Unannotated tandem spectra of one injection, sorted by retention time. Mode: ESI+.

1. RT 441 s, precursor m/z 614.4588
121.0975 3
124.1247 3
125.1041 3
151.1132 3
227.2026 4
255.2369 3
261.1132 3
299.1445 3
337.1116 3
358.1538 3
595.3740 3
597.3635 3
611.4184 4
612.3911 5
612.4332 8
612.4962 4
612.8708 3
614.4589 100

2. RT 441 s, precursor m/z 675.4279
111.0478 4
157.1281 5
221.1235 5
227.1936 6
315.2881 5
337.0969 19
351.2733 5
365.1289 58
365.2058 5
417.2707 5
447.2210 5
657.4348 7
657.5268 4
658.4401 5
672.4586 6
673.4315 9
673.5245 5
675.4291 100

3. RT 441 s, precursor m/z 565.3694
189.1178 10
199.1841 10
283.2489 11
310.2376 10
310.3074 100
311.3145 37
322.1458 10
351.2173 10
365.2250 13
365.2416 14
406.2304 11
408.2493 13
548.4544 30
549.3571 16
549.4561 26
563.3600 20
563.4011 16
565.3713 40

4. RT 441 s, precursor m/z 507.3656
171.1488 13
183.0981 14
211.1295 14
227.1987 34
228.1466 13
229.1294 14
238.1734 14
247.2134 13
250.0327 13
289.1986 15
310.3001 64
311.3182 61
433.2021 15
491.3380 18
504.4045 16
504.4373 14
505.2841 14
507.3674 100

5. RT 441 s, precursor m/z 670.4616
107.0889 51
171.1428 49
205.1315 45
227.1262 100
229.1426 47
237.2221 54
255.2266 90
256.2200 79
323.2363 46
354.2240 46
355.2134 49
366.1470 48
413.1946 58
483.2695 60
552.3592 52
667.4175 62
668.4908 68
670.4642 58

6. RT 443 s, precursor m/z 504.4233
238.1638 4
283.2643 4
310.3077 100
311.3111 23
312.3136 2
504.4221 50

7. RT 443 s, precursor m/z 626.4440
89.0658 15
95.0728 14
201.0417 15
255.1974 13
255.2266 100
255.3020 16
256.2330 17
281.1485 13
325.2043 17
325.2239 13
361.0644 14
458.0818 13
479.2556 13
526.3719 13
623.3612 15
623.4606 16
624.3979 19
626.4525 37

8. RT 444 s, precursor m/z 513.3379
93.0726 2
103.0395 3
124.0767 3
139.0785 3
198.1621 2
211.1269 2
228.1338 2
245.1413 4
251.0218 3
259.0992 3
265.1096 2
369.2225 4
379.2458 3
493.3620 3
510.3291 3
510.3920 3
511.3705 4
513.3345 100

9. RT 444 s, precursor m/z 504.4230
99.0766 3
133.0789 3
228.1302 3
233.1328 2
238.1603 3
261.1016 3
310.2422 4
310.3089 100
310.3597 3
311.3108 19
339.2909 3
376.7156 3
413.2141 2
439.3418 2
450.3486 2
487.2943 3
502.3400 3
504.4216 36

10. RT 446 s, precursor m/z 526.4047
173.1187 28
181.0876 24
229.1041 23
229.1330 39
263.2312 24
279.2111 24
313.2706 40
337.2720 30
353.2682 47
383.2412 24
384.2412 23
507.3504 35
508.3678 22
523.3608 43
524.3102 21
524.3404 26
524.3801 37
526.4042 100

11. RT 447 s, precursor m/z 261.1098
100.0474 11
175.1496 12
212.1685 10
245.2384 17
261.1105 100

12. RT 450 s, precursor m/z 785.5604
133.0867 5
142.1334 3
177.1145 4
184.0017 3
184.0490 5
184.0776 8
244.1584 3
265.1737 4
283.1760 4
283.2612 100
284.2662 26
285.2278 3
327.2869 5
415.1517 3
415.2552 4
592.3760 3
612.5075 3
782.4753 3

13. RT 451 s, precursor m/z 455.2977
130.0394 8
150.0594 8
157.0918 9
169.0153 8
178.9900 9
195.1022 8
196.1621 7
197.0084 17
199.0616 8
215.0213 11
253.0743 13
266.2785 15
271.0888 13
295.2562 8
309.1303 7
435.3339 7
437.3140 7
455.3010 100

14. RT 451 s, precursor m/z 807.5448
184.0738 11
185.0749 13
213.1479 8
227.1987 11
229.1324 10
239.1319 10
277.2199 8
283.2453 9
351.2728 12
491.3188 11
551.2858 9
788.5286 9
803.4771 10
804.5069 13
805.4149 14
805.4728 11
805.5151 13
807.5348 100

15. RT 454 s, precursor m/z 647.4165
275.2036 3
278.2012 4
313.2737 3
314.1014 3
335.1833 4
337.1114 4
337.2381 4
353.2643 5
367.2184 3
429.3007 3
507.3560 4
615.5114 3
627.4597 4
629.4397 3
631.4918 4
645.3485 5
645.4254 20
647.4144 100

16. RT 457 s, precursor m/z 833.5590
98.9810 9
144.1161 8
173.1550 12
227.2010 8
228.1990 10
239.1372 7
283.2584 27
303.2298 9
351.2607 15
815.4236 9
815.5426 12
829.5775 8
830.5616 11
830.6091 12
831.4749 14
831.5404 23
831.6130 11
833.5521 100

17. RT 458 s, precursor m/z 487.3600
83.0916 9
111.0817 11
157.0872 9
175.0954 30
213.0554 8
213.1128 100
214.1074 17
229.1083 13
231.1186 78
232.1164 18
257.2313 10
313.1989 11
313.2335 11
313.2759 87
314.2748 25
469.3480 65
470.3534 10
484.3791 8

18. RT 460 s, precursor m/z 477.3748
95.0871 7
109.1035 7
133.0840 5
165.0871 5
171.9734 5
227.1757 6
282.2819 6
283.2010 13
283.2584 100
284.2698 15
311.2784 6
316.2335 7
319.2596 6
331.2025 6
421.2815 5
457.3423 5
460.3130 4
477.3791 15

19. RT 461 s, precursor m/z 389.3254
81.0314 7
98.9867 13
167.0250 10
211.1102 9
229.1580 9
255.2331 15
257.2241 8
276.2065 11
283.2197 7
283.2574 100
283.6873 9
283.9155 6
284.2716 20
285.3089 7
296.1552 6
369.3986 21
387.2279 12
387.3829 10

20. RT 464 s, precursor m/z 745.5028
184.0678 7
194.9909 6
195.0093 5
199.1690 5
223.1402 5
227.1915 8
228.2041 5
283.2038 6
284.2672 7
351.2665 5
459.2711 4
463.2589 5
575.4996 33
576.4819 5
742.4978 5
743.3508 5
743.4297 12
745.4973 100

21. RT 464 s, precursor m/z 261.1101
121.0944 64
207.1700 72
229.1324 100
243.1416 52
259.2022 28

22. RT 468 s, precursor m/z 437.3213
98.9864 100
99.0700 9
113.0942 12
116.9950 9
141.1511 10
211.0958 10
211.2072 11
232.2091 11
239.1328 23
240.1415 9
245.1463 11
255.2603 8
317.1794 8
379.2973 31
380.2906 19
415.2213 8
435.3241 10
437.3198 87

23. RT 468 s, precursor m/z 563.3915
165.0867 9
207.1017 41
207.1326 100
208.1353 11
212.1355 8
227.1330 10
251.1239 17
266.1356 10
267.1612 27
283.2583 18
284.2666 9
298.1395 36
299.1353 17
309.2734 26
395.2362 9
483.3747 20
560.3551 11
563.3857 70

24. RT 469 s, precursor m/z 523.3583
208.1740 19
227.1279 26
229.1330 13
245.1397 35
247.1411 11
277.2057 20
283.2613 22
309.2770 12
310.2790 22
339.2678 16
411.2349 17
505.3642 20
509.3449 11
509.3956 13
520.3785 15
521.3474 34
521.3812 19
523.3535 100

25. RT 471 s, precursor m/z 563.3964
165.0887 4
171.1378 100
172.1403 11
183.1027 4
199.1692 89
200.1691 13
207.0927 8
207.1331 29
226.2178 5
227.2036 5
249.1419 6
251.1255 12
267.1593 7
283.2603 5
298.1373 7
379.3021 5
561.4136 4
563.3896 22

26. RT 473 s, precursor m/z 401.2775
96.0499 2
143.8924 1
163.0680 2
175.0886 1
192.1056 2
193.1416 2
241.1315 1
254.2076 1
261.1230 7
269.2513 2
359.2807 1
367.3037 1
381.2170 1
381.3239 1
399.2383 1
399.2755 6
399.3182 3
401.2760 100

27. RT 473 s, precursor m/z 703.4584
98.9843 4
227.1235 4
245.1410 3
253.1508 3
297.2503 5
335.1885 4
399.2481 4
445.2468 4
484.3426 3
578.3364 3
615.3741 4
649.2582 3
683.4512 5
683.4907 4
687.4685 4
700.4692 5
701.4810 20
703.4596 100

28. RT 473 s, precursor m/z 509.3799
95.0846 7
109.1052 14
125.0949 10
159.1308 8
171.0819 9
171.1065 12
189.0937 9
189.1127 32
213.0977 8
215.1302 10
227.1960 24
229.1418 9
277.2186 20
369.2451 8
491.3770 8
493.3498 8
507.3623 19
509.3760 100

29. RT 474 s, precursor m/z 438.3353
83.0887 2
98.9599 9
98.9851 100
111.0844 3
116.9934 4
140.0063 2
165.0107 3
226.1629 3
227.2019 3
235.1656 3
239.1362 18
257.1555 3
282.7946 3
307.1219 3
379.2563 7
379.2976 32
380.2891 5
380.3142 3

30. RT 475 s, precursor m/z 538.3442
95.0760 20
117.1168 21
143.1115 20
171.1386 33
227.2018 60
239.1326 20
257.1961 21
275.1707 21
283.2393 18
295.1546 21
311.2969 59
339.2083 30
521.3472 26
521.3932 23
535.3643 35
536.3630 25
536.4047 27
538.3373 100

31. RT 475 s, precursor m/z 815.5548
151.1215 4
184.0734 22
227.1957 5
239.2404 4
261.2260 5
283.2538 5
309.2755 15
372.1987 4
381.2790 4
414.2470 4
717.4296 4
796.5994 5
797.5695 5
812.4574 5
812.5651 9
813.4557 4
813.5389 11
815.5526 100

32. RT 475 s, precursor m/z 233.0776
215.1138 15
233.0779 100

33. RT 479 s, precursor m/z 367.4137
93.0914 2
95.1062 3
105.0931 2
109.1268 2
131.1136 2
133.1279 4
145.1329 9
147.1501 3
159.1518 6
173.1710 5
199.1897 4
201.2040 2
241.2461 4
247.2891 3
255.2680 5
365.2119 14
365.3941 7
367.4152 100

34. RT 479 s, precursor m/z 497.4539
95.0955 4
137.1205 4
183.1759 16
195.2261 4
201.1817 6
215.1742 4
216.1879 4
217.1888 6
243.2090 5
307.3381 4
353.3364 7
479.4789 8
480.4756 13
481.5074 4
494.4049 8
494.4767 4
495.4098 5
497.4553 100

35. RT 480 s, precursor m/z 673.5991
167.1472 6
170.1538 6
227.1782 11
230.1976 7
264.2875 8
276.2588 7
278.2263 7
283.3230 9
313.3315 9
379.3844 8
381.3722 7
414.3292 7
444.4011 6
482.4521 9
653.6284 10
671.1036 7
671.5848 23
673.5943 100

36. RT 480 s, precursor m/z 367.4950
93.0972 31
125.1524 5
131.1238 16
131.1448 17
133.1605 18
145.1671 21
149.1947 32
160.1641 22
163.1855 23
173.2121 22
185.2164 23
199.2341 27
211.2234 29
227.2838 16
295.3321 15
365.2315 22
365.2923 100
365.4107 27

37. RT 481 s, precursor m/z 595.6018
95.0871 9
121.1532 9
149.1636 11
168.2035 7
196.1600 7
261.3294 8
271.2946 8
277.3402 8
291.3531 8
297.3422 13
337.4051 7
537.5020 9
577.6855 9
592.6989 8
593.5674 9
593.6064 16
593.7054 11
595.5987 100

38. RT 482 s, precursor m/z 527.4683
123.1489 19
139.1446 19
177.0784 21
177.1707 36
215.1722 31
227.1786 38
228.2440 20
229.1896 100
257.2268 26
311.3070 19
399.3050 21
507.4637 41
508.4921 38
509.4826 21
511.4628 26
524.3776 24
525.4813 32
527.4673 75

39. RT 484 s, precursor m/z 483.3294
96.0916 29
172.0750 25
190.1084 24
191.1028 19
199.1255 23
209.1216 23
229.1453 44
230.1315 19
233.1559 23
251.1941 25
309.2450 19
463.3486 40
464.3440 22
465.3148 26
481.2668 33
481.3025 27
481.3553 48
483.3337 100

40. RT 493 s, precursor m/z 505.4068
95.0867 5
115.0790 5
163.1153 6
171.0857 6
177.1186 3
225.1868 4
226.1762 6
227.1974 4
291.1776 4
311.1759 9
311.2917 100
312.2982 16
315.9690 2
376.2942 4
489.3849 2
503.3599 4
505.4112 13

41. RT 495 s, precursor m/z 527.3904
95.0868 4
97.1042 7
171.1015 5
189.1089 10
190.1014 5
191.1689 4
227.1206 32
228.1259 8
245.0921 5
245.1405 48
246.1426 5
341.3017 36
342.3142 13
355.2083 4
356.2269 4
511.3932 24
525.3705 8
527.3848 100

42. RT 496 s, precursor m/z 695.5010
95.0846 2
171.1372 84
172.1435 9
199.1692 3
227.1300 4
227.2005 100
228.2026 17
255.2331 4
256.2337 2
283.2661 2
311.2968 2
359.2930 3
411.2375 2
415.2320 2
635.4707 7
636.4785 3
653.4884 2
693.4681 3

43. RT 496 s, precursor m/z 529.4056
170.1656 7
171.1043 9
189.1115 18
197.1562 7
227.1236 18
227.1823 7
239.1605 12
245.1404 31
279.1904 7
341.2894 17
342.2988 10
509.3678 9
509.4154 7
511.3165 7
511.4001 42
526.3193 8
527.3917 100
529.4017 10

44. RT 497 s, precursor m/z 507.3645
95.0447 8
171.0287 8
195.2188 9
227.0989 9
252.1226 11
262.2360 8
267.1817 9
269.1747 8
269.2448 9
271.2659 7
311.2480 10
311.2816 17
337.2630 13
341.2791 7
489.3661 7
491.3601 13
505.3809 15
507.3632 100

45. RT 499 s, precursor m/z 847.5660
175.9864 16
181.1205 8
227.1278 9
227.2017 13
266.9140 9
353.2773 8
471.9612 9
495.2300 9
533.3826 15
703.4361 11
807.9117 15
808.0040 59
843.5771 12
844.5809 46
845.5258 27
845.5846 61
845.6495 13
847.5633 100

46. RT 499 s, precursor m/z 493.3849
95.0923 15
109.1037 14
123.0829 16
163.1559 14
173.1133 15
183.0977 11
212.1647 12
239.1469 13
243.1584 21
271.2050 16
285.2375 12
387.2276 12
395.2589 14
419.3535 13
475.3692 15
476.3873 14
491.3576 13
493.3875 100

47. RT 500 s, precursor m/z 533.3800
126.0552 5
141.1574 5
156.1357 5
198.1875 5
233.1672 6
251.1305 6
251.2348 5
252.1098 6
253.1935 5
255.2303 5
275.1769 5
281.2680 5
282.2734 5
339.2749 6
517.3967 5
530.4430 6
531.3571 12
533.3752 100

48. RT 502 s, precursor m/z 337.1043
167.1555 8
255.2035 3
256.8692 6
337.1002 100

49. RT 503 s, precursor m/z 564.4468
111.1204 26
122.1020 28
171.1381 85
172.1367 31
177.0975 27
199.1628 29
201.1010 29
227.1536 33
227.2042 100
233.1810 37
257.2065 28
265.1072 28
313.2541 34
341.2854 35
376.2361 25
449.3331 29
547.3122 27
561.4006 25

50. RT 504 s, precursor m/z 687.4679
177.0194 11
220.9940 4
223.0243 10
249.0050 13
267.0103 16
294.9989 17
296.0147 5
313.0162 12
369.0868 10
425.1363 11
426.1472 7
481.2056 21
482.2069 4
555.2921 4
611.3303 5
684.4723 5
685.4739 9
687.4577 100

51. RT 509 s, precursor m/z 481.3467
85.0661 5
95.0856 6
98.9728 3
117.0892 3
210.1924 4
239.2243 3
240.8127 3
263.2464 6
286.1797 4
291.1819 4
409.3452 3
451.3240 2
465.3242 4
478.3222 3
478.3803 3
479.2839 3
479.3817 10
481.3483 100

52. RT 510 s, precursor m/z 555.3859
160.0504 36
175.0811 35
189.0573 48
215.1057 38
215.1531 35
225.1899 35
227.2451 26
255.1710 44
275.1286 28
279.2267 36
305.2047 34
312.2231 42
353.1942 25
371.1978 25
372.2108 59
507.2678 42
553.3569 100
553.4019 77

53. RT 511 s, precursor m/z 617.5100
91.0475 4
95.0908 4
242.1445 4
263.2845 4
279.2365 4
297.2547 4
301.2999 4
305.2402 3
401.3744 4
505.3240 5
505.4210 5
525.4800 5
599.4896 5
614.4179 15
615.3305 6
615.4225 15
615.4990 15
617.5110 100

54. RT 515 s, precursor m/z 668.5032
101.0897 6
123.0844 6
183.1272 6
189.1092 5
213.0871 6
213.1182 7
227.1968 12
280.2388 10
339.3072 9
340.2843 5
353.1931 5
367.2272 5
479.3215 10
491.3734 7
631.4600 7
649.4979 8
665.4918 11
668.5000 100

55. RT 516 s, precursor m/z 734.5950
227.1871 3
236.1481 43
237.1542 4
284.2714 2
454.3528 2
455.3591 2
472.3595 18
473.3642 4
480.3652 3
498.3759 13
499.3745 3
500.3915 2
730.5045 16
731.5208 67
732.3542 2
732.4230 3
732.5189 22
734.5879 100

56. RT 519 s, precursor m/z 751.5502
171.1375 66
172.1432 9
175.1360 8
199.1659 78
200.1685 9
227.1985 100
228.1969 17
255.2305 65
256.2271 22
283.2640 9
313.2736 14
455.3158 8
576.5048 14
747.4904 8
748.5050 9
748.5499 9
749.4874 8
749.5255 13

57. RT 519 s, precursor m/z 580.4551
95.0692 56
114.0847 50
115.0766 45
154.1339 50
167.0918 48
226.1828 51
255.1871 55
259.1718 43
275.2078 45
285.2444 54
327.1176 48
353.2466 68
391.2738 46
476.5063 46
487.9685 46
505.3142 50
577.4565 100
578.4677 86

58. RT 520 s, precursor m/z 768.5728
143.1097 12
157.1089 6
171.1379 83
184.0659 9
199.1675 35
200.1755 7
227.1306 9
227.1996 100
228.1776 11
228.1954 12
255.1866 10
255.2330 66
267.1917 6
283.2633 18
337.2005 7
716.5273 6
765.5530 12
768.5756 51

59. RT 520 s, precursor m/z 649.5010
125.1040 10
167.1431 22
183.1352 12
229.1210 9
233.2293 10
251.2374 26
262.2616 11
279.2247 30
339.2918 15
353.2649 100
354.2708 10
369.2122 10
383.2485 10
507.3723 20
631.4796 37
632.5020 13
633.4876 18
646.4855 11

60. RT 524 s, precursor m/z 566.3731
117.0921 32
163.1581 32
183.1342 31
227.1985 100
228.2045 29
237.0254 31
264.2419 44
282.2774 27
293.2229 30
294.2022 32
305.1129 33
309.2448 42
311.3055 44
409.3416 31
517.3710 33
545.4376 34
563.4448 40
564.4666 50

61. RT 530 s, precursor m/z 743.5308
99.0835 3
115.0824 3
117.0930 4
175.1296 3
184.0750 3
226.2107 3
233.1758 4
239.2301 2
275.2082 2
533.3237 2
575.4982 5
623.4252 2
740.5287 4
740.5807 2
741.4806 4
741.5139 4
741.5464 5
743.5278 100

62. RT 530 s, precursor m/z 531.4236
171.1375 100
172.1373 25
199.1659 33
227.1906 17
228.2038 7
229.1470 6
250.1479 8
255.1387 7
255.2339 77
256.1569 8
256.2416 17
257.2346 7
299.2690 7
343.2991 7
356.2873 6
528.3872 8
529.2845 6
529.4017 9

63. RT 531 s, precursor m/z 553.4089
195.1763 29
223.1892 15
227.1806 15
227.2012 21
228.2073 16
261.2220 34
297.2091 40
298.2059 17
313.2414 19
313.2668 16
325.2320 21
340.2708 25
535.3907 22
535.4337 69
536.3680 17
536.4406 24
537.3796 18
553.4017 100

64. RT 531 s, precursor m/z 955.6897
171.1396 14
172.1447 2
191.1095 2
199.1717 5
227.0863 2
227.1995 100
228.2035 11
255.2308 10
256.2346 2
259.1860 2
283.2630 21
284.2524 3
315.2550 2
347.2436 2
359.2814 4
415.3519 2
952.6294 3
955.6836 10

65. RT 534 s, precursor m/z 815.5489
127.0755 19
211.1286 21
227.1313 47
233.1662 18
251.2393 16
262.2256 16
277.2173 27
298.2403 23
328.2354 16
344.2369 20
425.2915 17
483.3560 32
523.3477 28
557.3629 17
673.3981 22
812.5959 33
813.5989 92
813.6425 100

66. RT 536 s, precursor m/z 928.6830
133.0812 7
171.1400 28
172.1369 7
199.1689 16
227.1350 6
227.1984 100
228.2074 19
229.2016 5
255.2308 14
283.2645 69
284.2626 5
285.2661 9
327.2870 6
733.4453 5
867.6066 8
867.6473 10
868.6276 11
928.6754 14

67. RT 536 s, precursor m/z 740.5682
117.0695 10
137.0999 9
159.1348 8
175.0719 8
199.1779 7
292.2246 7
296.0958 8
407.2821 8
425.3080 8
426.3402 8
453.3459 10
485.2124 8
581.2513 8
597.4456 8
608.5087 10
657.4318 8
737.5716 14
740.5610 100

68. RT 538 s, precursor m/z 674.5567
109.0957 3
183.1153 3
226.1554 5
226.2146 100
227.2171 24
254.1456 2
254.2472 64
255.2344 25
256.2261 3
270.2320 3
282.1878 4
282.2641 5
282.2962 3
337.2657 3
464.3672 5
492.3787 3
568.4979 3
569.4404 2

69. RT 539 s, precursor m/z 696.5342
187.1227 3
191.1829 3
217.1062 4
251.2032 3
262.2301 3
314.3011 3
353.2725 4
399.1618 3
413.2390 4
471.3042 3
497.3550 3
511.4328 3
520.5065 3
676.5056 3
679.5921 4
680.4561 5
694.5677 5
696.5289 100

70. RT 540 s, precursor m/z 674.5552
135.1151 17
173.1490 17
197.0707 15
198.1815 49
226.1941 30
226.2180 100
227.1945 20
254.2488 65
282.1971 17
282.2758 26
283.2711 31
291.1715 24
307.2567 16
311.3141 17
438.3207 24
671.3900 18
671.4777 26
674.5469 71

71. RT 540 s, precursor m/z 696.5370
125.0592 26
184.1404 21
205.1230 21
211.0958 21
227.1322 26
227.1424 36
241.0808 22
264.2781 21
265.2166 22
413.2486 28
441.2805 22
447.2923 25
537.3731 26
537.4680 26
680.5740 23
693.4507 29
694.4658 24
696.5275 100

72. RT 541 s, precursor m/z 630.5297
117.0931 8
198.1720 7
198.1910 17
226.2140 100
227.1744 6
227.2091 15
238.1665 9
254.2491 86
255.2290 21
256.2359 5
282.2788 8
323.2896 12
337.2718 9
369.2580 5
420.3065 7
420.3364 6
543.3918 5
630.5264 73

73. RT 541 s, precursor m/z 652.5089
251.2414 4
339.2835 4
353.2600 6
355.2835 9
367.2497 5
369.2232 4
371.1827 4
371.2401 8
383.2430 4
507.4322 4
534.2427 4
616.5069 4
631.5008 4
633.4980 4
635.5045 5
636.5933 5
649.5027 5
652.5068 100

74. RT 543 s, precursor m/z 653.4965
95.0849 8
163.1517 6
190.1209 5
271.1245 6
279.2234 5
283.2725 5
313.1917 6
328.2848 5
340.2889 8
353.2722 5
369.2441 11
371.2292 7
633.5209 6
634.5101 5
636.5627 5
650.3447 5
651.5007 9
653.5023 100

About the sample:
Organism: Homo sapiens
Acquired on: maXis
Clinical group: deceased
Material: skin swab
Extract: 80% methanol
Treatment: decomposition of donor body outdoors
Method: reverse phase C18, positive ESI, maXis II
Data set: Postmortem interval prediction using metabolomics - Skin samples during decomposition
